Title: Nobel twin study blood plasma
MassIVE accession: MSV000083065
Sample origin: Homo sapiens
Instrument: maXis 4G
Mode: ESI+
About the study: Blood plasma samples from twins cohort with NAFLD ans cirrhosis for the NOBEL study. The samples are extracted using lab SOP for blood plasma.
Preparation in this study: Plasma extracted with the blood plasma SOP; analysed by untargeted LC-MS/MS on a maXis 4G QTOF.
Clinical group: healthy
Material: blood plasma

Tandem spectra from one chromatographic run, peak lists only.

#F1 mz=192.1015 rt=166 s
Product m/z = 192.104 150.090 108.988 146.087 190.043 159.039 148.032 164.988 175.010 180.972 145.107 181.126 126.001 112.032
INTENSITY = 10000 2412 1469 1469 1399 1328 1189 1154 1049 909 874 804 664 525

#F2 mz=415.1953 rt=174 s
Product m/z = 86.097 132.102 219.136 406.187 169.077 349.656 324.146 247.112 306.129 173.127 110.071 185.096 406.682 216.121 159.094 279.126 341.144 288.115 252.014 240.108 270.032 129.054
INTENSITY = 10000 6611 4468 2004 1824 1603 1523 1483 1483 1423 1343 1323 1302 1223 1202 1162 1122 1102 962 942 942 922

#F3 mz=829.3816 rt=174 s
Product m/z = 829.389 296.149 435.181 412.160 251.125 301.068 346.141 288.067 549.508 512.110 572.939 180.085 613.034 283.106 110.073 169.087 774.402 713.786 345.126 378.157 692.499 707.692
INTENSITY = 10000 4463 2961 2361 2318 2274 2231 2189 2017 1974 1931 1846 1803 1760 1716 1716 1674 1631 1588 1588 1588 1588

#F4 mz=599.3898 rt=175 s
Product m/z = 599.391 102.092 182.955 166.165 439.933 299.128 188.028 232.072 249.093 444.045 157.069 307.979 447.536 328.075 123.117 424.082 444.068 538.926 457.988 490.061 191.069 321.171
INTENSITY = 10000 3220 1818 1742 1704 1666 1477 1477 1477 1477 1439 1439 1439 1401 1364 1364 1364 1364 1326 1326 1250 1250

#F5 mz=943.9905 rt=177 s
Product m/z = 943.984 176.104 372.921 101.117 666.065 441.374 714.283 294.161 675.502 771.022 832.893 291.114 186.920 753.332 660.991 198.889 249.117 608.655 615.483 698.946 357.048 549.205
INTENSITY = 10000 2463 2463 2316 2069 2020 2020 1871 1823 1823 1823 1774 1724 1675 1626 1576 1576 1576 1576 1576 1527 1527

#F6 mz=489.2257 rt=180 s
Product m/z = 489.221 110.072 285.139 188.070 349.093 177.899 83.023 257.137 361.056 449.491 484.456 457.092 93.044 157.956 263.145 269.164 334.970 186.822 286.953 323.974 423.954 317.069
INTENSITY = 10000 4417 3958 3208 2375 2125 2084 2084 2000 2000 2000 1833 1750 1750 1750 1666 1666 1583 1583 1542 1542 1500

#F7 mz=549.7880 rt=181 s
Product m/z = 549.791 110.072 526.513 159.094 175.123 322.016 288.122 526.993 279.118 133.969 538.522 130.061 370.082 274.994 519.519 175.024 178.935 296.141 484.044 132.088 232.086 369.953
INTENSITY = 10000 1921 1676 1205 1205 1130 1055 1017 979 942 885 810 810 753 753 734 697 697 697 678 659 659

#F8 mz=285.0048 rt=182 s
Product m/z = 267.979 225.967 265.983 117.059 143.071 268.984 266.988 158.085 285.006 283.154 223.972 145.050 239.000 169.055 209.973 267.945 171.140 154.024 89.043 244.885 243.050 283.007
INTENSITY = 10000 6152 4187 3191 1974 1885 1675 1385 1287 1037 1017 858 837 718 708 708 638 568 538 459 439 429

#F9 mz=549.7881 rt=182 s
Product m/z = 549.787 110.071 498.496 212.961 507.499 190.989 218.085 547.300 387.023 357.254 135.979 253.103 230.119 272.123 324.150 496.567 527.467 473.896 117.958 364.963 496.051 83.021
INTENSITY = 10000 2247 2046 1614 1556 1470 1412 1412 1355 1268 1239 1239 1182 1153 1153 1153 1153 1124 1095 1095 1095 1066

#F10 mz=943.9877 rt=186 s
Product m/z = 943.987 80.949 750.510 174.222 323.154 414.131 632.045 262.189 204.068 292.140 428.031 804.128 479.845 192.043 646.403 736.474 826.251 296.931 649.613 718.912 883.257 398.975
INTENSITY = 10000 2939 2322 2275 2275 2180 2037 1991 1943 1896 1896 1848 1754 1611 1564 1564 1564 1516 1516 1516 1470 1422

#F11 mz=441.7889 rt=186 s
Product m/z = 441.786 299.140 334.728 102.094 313.213 385.045 202.107 339.994 203.005 335.232 202.958 304.945 322.184 345.425 267.159 336.087 421.217 271.149 282.108 208.104 130.097 131.000
INTENSITY = 10000 2815 2671 2202 1697 1625 1588 1553 1444 1407 1372 1372 1372 1372 1300 1300 1300 1227 1227 1191 1155 1155

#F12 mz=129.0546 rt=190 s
Product m/z = 101.059 129.055 87.005 99.033 84.082 88.043 110.047
INTENSITY = 10000 2179 1571 1475 1346 1186 737

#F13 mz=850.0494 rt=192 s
Product m/z = 808.000 245.938 690.109 809.006 325.892 524.986 846.435 290.860 185.952 451.952 675.975 624.121 339.939 831.930 810.001 169.047 520.930 179.105 421.003 210.843 564.509 593.979
INTENSITY = 10000 1902 1700 1700 1556 1499 1499 1470 1296 1268 1268 1239 1182 1182 1153 1124 1095 1066 980 951 951 951

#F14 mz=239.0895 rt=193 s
Product m/z = 239.089 154.059 87.043 193.077 178.121 218.095 171.075 167.008 172.019 208.994 222.996 126.077 237.032 93.064 194.025 220.093 197.053 196.101 142.993 219.081
INTENSITY = 10000 1862 1759 1621 1483 1483 1448 1379 1276 1276 1241 1207 1207 1138 1138 1138 966 931 828 483

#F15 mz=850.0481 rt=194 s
Product m/z = 807.998 582.129 830.247 815.316 760.025 187.144 806.410 299.176 226.118 668.984 321.985 478.018 109.031 154.999 155.081 231.098 300.927 667.935 726.430 758.899 429.148 499.076
INTENSITY = 10000 1721 1671 1316 1240 1215 1140 1038 1013 1013 962 937 911 911 911 911 911 911 911 911 886 886

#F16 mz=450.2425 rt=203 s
Product m/z = 86.095 132.102 279.084 216.131 377.028 376.079 210.164 288.142 416.711 430.217 169.018 245.184 428.216 268.112 328.179 378.988 419.027 185.098 116.912 140.989 208.146 359.210
INTENSITY = 10000 3440 2347 1897 1769 1736 1639 1608 1479 1447 1383 1318 1318 1254 1254 1254 1254 1222 1158 1158 1158 1158

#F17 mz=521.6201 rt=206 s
Product m/z = 86.097 132.099 508.298 271.068 159.094 510.986 203.077 132.078 255.125 312.883 380.222 392.107 309.179 501.015 213.050 468.127 474.193 498.492 200.042 452.938 491.276 298.970
INTENSITY = 10000 3423 2360 2035 1918 1534 1475 1445 1445 1387 1357 1327 1268 1210 1151 1151 1151 1151 1121 1121 1121 1091

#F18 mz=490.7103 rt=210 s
Product m/z = 490.717 154.997 383.707 411.210 388.095 81.045 214.007 434.177 123.040 198.021 450.781 110.074 197.070 297.149 465.875 325.107 392.477 450.047 483.718 324.096 330.140 352.972
INTENSITY = 10000 2054 1919 1852 1650 1616 1582 1515 1482 1482 1482 1414 1414 1313 1313 1279 1246 1246 1246 1212 1212 1212

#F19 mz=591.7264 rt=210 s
Product m/z = 490.712 491.215 491.715 482.214 352.068 301.133 194.923 420.154 572.494 167.103 326.151 483.024 490.764 86.098 493.233 110.056 491.394 489.903 525.011 133.038 270.128 141.082
INTENSITY = 10000 2832 1683 1069 1010 950 931 832 832 812 792 772 772 753 753 732 732 693 693 673 673 654

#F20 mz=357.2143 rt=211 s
Product m/z = 357.217 250.155 216.125 159.066 143.096 251.157 145.049 123.116 84.079 317.841 324.218 160.064 162.078 187.007 156.069 323.206 126.126 147.981 355.158 176.094 184.129 300.133
INTENSITY = 10000 9927 8022 4871 2142 1996 1318 1282 1044 989 989 916 916 806 696 696 677 677 677 659 659 659

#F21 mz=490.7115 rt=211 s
Product m/z = 490.709 434.672 110.070 130.064 484.162 326.993 111.073 170.002 262.054 184.040 228.097 286.089 228.047 448.946 435.045 254.112 341.998 352.056 416.137 322.811 414.072 242.048
INTENSITY = 10000 2474 1709 1479 1428 1403 1377 1327 1301 1276 1276 1276 1199 1174 1148 1122 1122 1122 1097 1071 1071 1021

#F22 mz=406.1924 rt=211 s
Product m/z = 287.200 128.109 86.096 245.187 358.123 367.014 337.898 291.905 270.086 132.958 190.965 221.136 336.890 369.118 341.147 234.929 249.123 264.988 321.175 326.140 271.930 329.067
INTENSITY = 10000 4158 3811 3416 2971 2822 2228 2079 2030 1980 1980 1980 1980 1980 1931 1732 1683 1633 1633 1633 1584 1486

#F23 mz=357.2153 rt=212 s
Product m/z = 250.153 357.216 143.093 216.124 202.109 123.119 159.067 115.037 245.150 284.190
INTENSITY = 10000 5410 2384 1818 1538 1482 1322 818 552 448

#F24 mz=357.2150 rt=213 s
Product m/z = 250.155 357.212 216.125 123.117 143.095 263.163 251.158 159.066 202.106 100.994 102.093 250.734 212.067 167.064 184.136 355.287 144.072 87.044 219.001 327.201 308.997 99.046
INTENSITY = 10000 7720 1973 1802 1550 1437 1277 901 889 627 616 616 570 547 536 536 525 490 479 479 468 456

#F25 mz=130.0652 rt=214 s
Product m/z = 130.064 93.070 114.037 110.977 79.021 86.951
INTENSITY = 10000 527 512 424 381 366

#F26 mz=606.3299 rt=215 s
Product m/z = 606.333 86.097 484.241 540.785 531.778 245.189 159.092 597.322 405.208 190.887 407.254 165.004 593.319 127.086 343.078 170.096 296.150 280.049 336.154 389.237 495.756 530.136
INTENSITY = 10000 1348 1187 1141 1118 1014 887 876 829 692 657 634 576 530 518 507 507 495 495 495 495 495

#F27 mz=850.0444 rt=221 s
Product m/z = 807.999 850.041 808.989 675.980 359.946 846.306 155.001 259.100 657.036 291.037 227.914 656.934 298.915 319.935 807.906 317.930 755.116 396.225 675.121 236.954 449.009 516.956
INTENSITY = 10000 1422 1331 978 856 856 826 826 811 642 627 627 612 612 612 596 566 551 551 535 535 520

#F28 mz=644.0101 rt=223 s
Product m/z = 644.005 603.816 293.101 429.994 559.522 462.992 573.136 503.905 541.460 545.270 233.025 587.034 161.093 386.208 100.948 289.100 323.235 439.245 522.233 112.920 159.114 509.966
INTENSITY = 10000 2964 2639 2222 2177 2084 2037 1898 1898 1805 1759 1759 1713 1713 1666 1666 1666 1666 1666 1620 1620 1620

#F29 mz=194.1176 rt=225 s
Product m/z = 194.120 135.044 182.911 116.995 141.979 153.010 183.061 168.057 85.102 148.953 105.965 178.094 163.008 146.999 163.075 171.956 177.893 158.012 173.003 177.980 152.937 96.993
INTENSITY = 10000 2549 2278 2201 1699 1699 1660 1621 1506 1506 1351 1351 1312 1235 1235 1235 1235 1197 1158 1081 1042 965

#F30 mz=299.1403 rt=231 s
Product m/z = 299.142 197.106 209.107 257.125 256.107 212.129 256.161 198.131 258.127 215.957 181.085 227.135 161.057 205.093 107.041 118.083 184.112 215.093 225.102 236.170 238.141 148.120
INTENSITY = 10000 3018 2190 2190 2148 2107 1859 1653 1653 1611 1570 1570 1528 1528 1488 1405 1405 1405 1405 1405 1405 1364

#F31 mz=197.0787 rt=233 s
Product m/z = 197.081 164.963 180.969 166.116 169.020 112.026 151.973 184.069 97.066 190.990 178.921 128.986 116.924 123.061 175.995
INTENSITY = 10000 1310 1123 1069 1042 1016 936 909 883 856 802 641 508 454 428

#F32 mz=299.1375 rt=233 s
Product m/z = 299.136 212.131 85.062 165.105 225.100 224.091 252.099 193.080 143.093 150.068 95.085 240.122 181.044 195.098 211.127 155.061 256.852 181.906 203.109 210.856 197.119 254.141
INTENSITY = 10000 4141 2239 2090 1865 1829 1791 1716 1642 1642 1567 1567 1455 1418 1418 1343 1343 1306 1306 1268 1231 1231

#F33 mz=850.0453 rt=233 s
Product m/z = 808.000 850.055 809.000 675.983 290.018 233.117 315.937 394.986 410.156 677.969 455.493 729.855 512.330 129.100 139.096 172.109 173.119 446.997 511.038 625.303 789.262 245.934
INTENSITY = 10000 2454 2058 1351 977 915 915 915 915 873 831 831 811 769 769 769 769 769 769 769 769 748

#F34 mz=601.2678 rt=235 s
Product m/z = 601.262 255.113 301.155 301.122 285.124 227.119 256.113 226.108 323.142 212.093 446.045 302.119 286.124 267.117 300.149 199.969 519.500 271.113 583.376 375.146 225.096 282.061
INTENSITY = 10000 7920 4636 3826 3743 2578 2037 1726 1642 1455 1351 1289 1248 1164 1164 1122 1019 977 977 956 894 894

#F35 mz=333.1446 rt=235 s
Product m/z = 333.142 331.211 191.082 216.102 243.110 188.071 230.081 215.119 190.097 146.100 174.089 189.111 249.032 301.116 175.066 249.893 297.132 143.094 226.151 252.883 161.073 192.088
INTENSITY = 10000 4653 3428 3389 3389 2654 2612 2490 2449 2000 2000 2000 2000 2000 1796 1796 1796 1714 1714 1632 1592 1592

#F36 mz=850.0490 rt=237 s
Product m/z = 807.998 809.010 850.041 83.024 363.706 390.103 253.146 370.086 431.939 614.251 155.983 644.909 245.937 651.941 806.719 515.244 724.160 387.931 457.034 624.262 640.176 646.989
INTENSITY = 10000 3154 2424 2039 1159 1008 923 923 923 880 858 858 837 837 837 815 815 794 794 794 751 751

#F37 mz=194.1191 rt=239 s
Product m/z = 194.118 175.111 131.004 138.068 131.036 121.086 107.956 101.054 180.029 101.098 97.989
INTENSITY = 10000 1755 1718 1565 1488 1335 1221 954 954 840 534

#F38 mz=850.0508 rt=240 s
Product m/z = 808.002 304.064 808.998 245.935 367.948 319.941 702.775 638.128 148.071 175.986 501.050 266.944 624.270 169.080 578.981 217.137 506.840 216.069 332.921 675.993 257.938 307.934
INTENSITY = 10000 1098 1014 777 777 743 743 693 676 676 676 659 659 642 642 608 608 591 591 591 574 574

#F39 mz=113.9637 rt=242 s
Product m/z = 113.963 97.063 108.010 98.989
INTENSITY = 10000 1051 1051 923

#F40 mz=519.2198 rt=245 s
Product m/z = 519.224 343.192 344.196 480.478 149.138 182.084 388.217 343.041 257.077 249.023 284.067 431.904 389.104 174.059 477.043 210.027 262.972 341.090 129.099 498.493 289.134 415.159
INTENSITY = 10000 5288 2644 2603 2273 1942 1859 1818 1777 1694 1694 1694 1653 1611 1611 1488 1488 1488 1447 1447 1405 1405

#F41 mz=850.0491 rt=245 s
Product m/z = 807.999 809.006 850.060 197.050 519.234 451.976 254.152 301.133 149.956 500.994 359.952 675.997 234.922 598.325 830.295 620.137 493.194 778.391 343.182 429.952 562.001 675.966
INTENSITY = 10000 2000 1434 1152 1152 1091 990 970 930 930 909 848 808 808 808 788 768 768 748 748 748 748

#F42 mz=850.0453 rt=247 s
Product m/z = 808.004 850.050 299.141 809.007 228.912 339.956 361.108 502.810 597.598 500.150 540.132 88.040 554.799 640.203 359.936 264.114 679.270 311.148 336.809 370.940 634.658 329.086
INTENSITY = 10000 2076 2000 1544 1443 1367 1316 1240 1240 1215 1190 1038 1038 1038 1013 988 988 962 962 962 937 911

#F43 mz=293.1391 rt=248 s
Product m/z = 293.141 279.143 213.100 239.115 211.086 180.080 185.111 227.122 283.148 257.127 211.123 261.132 286.126 214.106 269.112 191.087 224.096 163.071 287.138 198.111 200.126 263.124
INTENSITY = 10000 3342 2487 2460 2354 1925 1871 1871 1844 1818 1792 1765 1631 1525 1525 1471 1471 1444 1390 1364 1310 1283

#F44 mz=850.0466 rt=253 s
Product m/z = 808.000 190.097 234.045 381.956 431.950 617.552 808.993 267.154 165.003 810.000 120.085 595.066 843.615 448.202 319.929 440.107 482.142 566.056 807.844 215.890 421.055 467.964
INTENSITY = 10000 1403 1270 1091 1047 1025 980 936 913 913 891 891 891 869 847 847 847 847 847 824 824 824

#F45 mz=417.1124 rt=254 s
Product m/z = 246.042 300.143 228.030 417.116 415.180 299.055 257.093 224.025 229.939 280.092 149.023 175.067 349.213 353.008 212.135 348.129 236.027 348.090 350.165 221.116 295.164 192.099
INTENSITY = 10000 7743 3927 3604 3066 2905 2582 2529 2367 2367 2312 2259 2152 2152 2043 1990 1936 1936 1936 1883 1883 1829

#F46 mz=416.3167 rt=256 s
Product m/z = 299.140 416.319 300.142 271.142 211.123 225.101 210.114 362.929 254.119 316.138 181.084 212.131 209.083 235.050 270.821 295.192 331.215 222.091 227.109 255.167 257.136 335.078
INTENSITY = 10000 4561 1846 1570 753 710 583 573 562 541 530 509 498 498 467 467 445 424 414 414 414 414

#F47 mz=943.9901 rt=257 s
Product m/z = 943.996 659.048 185.056 883.658 611.096 663.535 597.031 359.025 655.048 855.815 258.865 453.658 791.027 799.108 916.119 801.351 330.957 940.321 120.082 807.819 466.882 386.154
INTENSITY = 10000 1943 1555 1555 1520 1449 1414 1378 1343 1343 1307 1307 1307 1307 1307 1272 1237 1237 1201 1201 1166 1131

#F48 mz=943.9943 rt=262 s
Product m/z = 943.995 933.896 908.851 475.871 490.726 319.176 314.042 759.010 199.106 299.159 445.019 487.947 583.304 701.112 222.016 234.875 391.365 410.989 439.242 481.282 708.574 470.716
INTENSITY = 10000 3738 2727 2576 2323 2172 2070 2070 1869 1818 1818 1818 1818 1818 1768 1768 1768 1768 1768 1768 1768 1718

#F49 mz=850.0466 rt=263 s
Product m/z = 808.009 809.004 247.929 850.049 129.110 847.321 675.977 181.818 248.920 328.164 338.867 147.111 705.151 504.167 204.910 230.078 350.187 647.044 165.945 173.076 460.984 663.289
INTENSITY = 10000 4739 2783 2347 2130 2087 2043 2000 1913 1913 1870 1740 1740 1696 1652 1652 1652 1652 1609 1609 1565 1565

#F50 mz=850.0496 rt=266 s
Product m/z = 808.003 809.006 349.987 161.950 428.032 480.574 477.066 82.945 228.928 709.098 175.025 551.534 136.075 439.878 548.956 693.980 165.950 278.958 340.927 397.141 581.238 795.892
INTENSITY = 10000 2260 2122 1405 1405 1405 1295 1157 1157 1157 1130 1102 1074 1074 1074 1074 1019 1019 1019 992 992 992

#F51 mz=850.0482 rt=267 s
Product m/z = 808.008 675.976 175.991 230.926 524.122 244.106 556.192 295.928 136.075 703.171 841.760 175.029 436.065 551.295 236.963 289.938 420.848 626.331 536.170 437.022 122.028 625.813
INTENSITY = 10000 2416 1637 1481 1377 1273 1247 1221 1169 1169 1117 1091 1065 1065 1013 987 987 987 961 935 909 909

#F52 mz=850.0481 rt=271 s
Product m/z = 808.004 850.054 809.011 701.453 675.993 183.147 645.628 83.017 766.091 337.934 247.986 303.950 306.818 483.040 84.080 221.949 674.258 676.438 363.182 430.902 668.307 697.379
INTENSITY = 10000 1959 1892 1621 1442 1081 1081 991 946 923 901 901 878 856 833 833 833 833 811 811 789 789

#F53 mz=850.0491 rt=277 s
Product m/z = 808.007 809.009 245.938 848.271 594.006 463.286 839.467 735.065 227.924 147.089 120.077 126.055 522.903 498.245 543.944 627.998 730.875 810.040 331.948 432.189 665.084 717.956
INTENSITY = 10000 2032 1890 1301 1138 1097 1057 1036 915 874 854 854 854 833 833 833 833 833 813 813 813 813

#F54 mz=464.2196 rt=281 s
Product m/z = 464.216 297.122 298.125 430.304 405.195 227.155 413.304 131.083 237.099 216.882 344.176 404.194 355.072 152.069 302.162 134.101 282.993 345.179 112.972 122.030 369.118 289.201
INTENSITY = 10000 2683 2303 2090 1378 1354 1283 1235 1212 1188 1188 1188 1164 1045 1045 1021 1021 998 950 950 950 927

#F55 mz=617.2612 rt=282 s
Product m/z = 540.008 477.994 480.220 269.938 413.986 86.096 254.930 287.945 271.929 455.985 311.945 331.957 247.931 478.214 351.970 225.106 393.975 207.956 617.253 475.982 267.940 481.214
INTENSITY = 10000 5317 4443 4294 3994 3694 3484 3242 3123 2642 2583 2462 2433 2402 2252 2162 2072 2042 1952 1921 1832 1832

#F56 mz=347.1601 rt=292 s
Product m/z = 347.163 233.125 329.155 315.134 216.102 174.089 305.144 212.089 115.041 231.110 242.107 232.116 190.082 311.168 138.055 319.873 113.098 319.162 340.378 285.130 217.101 306.105
INTENSITY = 10000 6743 6714 5850 5332 4956 4612 4380 3169 3169 2478 2363 2247 2219 1959 1874 1844 1700 1700 1671 1643 1614

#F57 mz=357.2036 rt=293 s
Product m/z = 357.203 253.191 337.051 145.069 177.072 212.025 271.209 200.109 177.128 129.070 220.915 171.099 184.993 258.040 95.017 85.027 179.059 299.124 321.217 255.207 295.081 295.193
INTENSITY = 10000 1052 978 953 953 929 929 905 880 856 856 831 831 831 807 782 782 782 782 758 758 734

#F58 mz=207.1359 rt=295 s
Product m/z = 159.045 166.998 164.981 139.057 188.966 146.110 190.131 162.059 125.955 85.961 188.075 129.020 189.125 115.008 184.057 182.124 131.005
INTENSITY = 10000 6577 5480 5343 4657 4246 4111 3974 3700 3563 3563 3426 3426 3014 3014 2603 2329

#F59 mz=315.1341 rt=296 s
Product m/z = 299.138 255.152 297.129 85.030 255.111 269.127 227.119 170.111 201.064 287.144 213.009 254.104 288.147 81.069 211.090 283.128 162.947 241.974 225.096 298.123 109.107 157.087
INTENSITY = 10000 6006 5967 5728 4919 3669 3306 2983 2864 2622 2542 2500 2500 2218 2178 2178 1976 1936 1896 1854 1814 1814

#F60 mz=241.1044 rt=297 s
Product m/z = 241.103 118.001 201.052 146.041 198.141 140.081 196.131 84.958 185.048 146.970 176.019 181.159 217.075 145.966 179.142 161.136 203.020 113.961 159.972 154.088
INTENSITY = 10000 1572 1273 1219 1084 1030 975 948 922 894 813 786 786 759 704 677 651 623 623 488
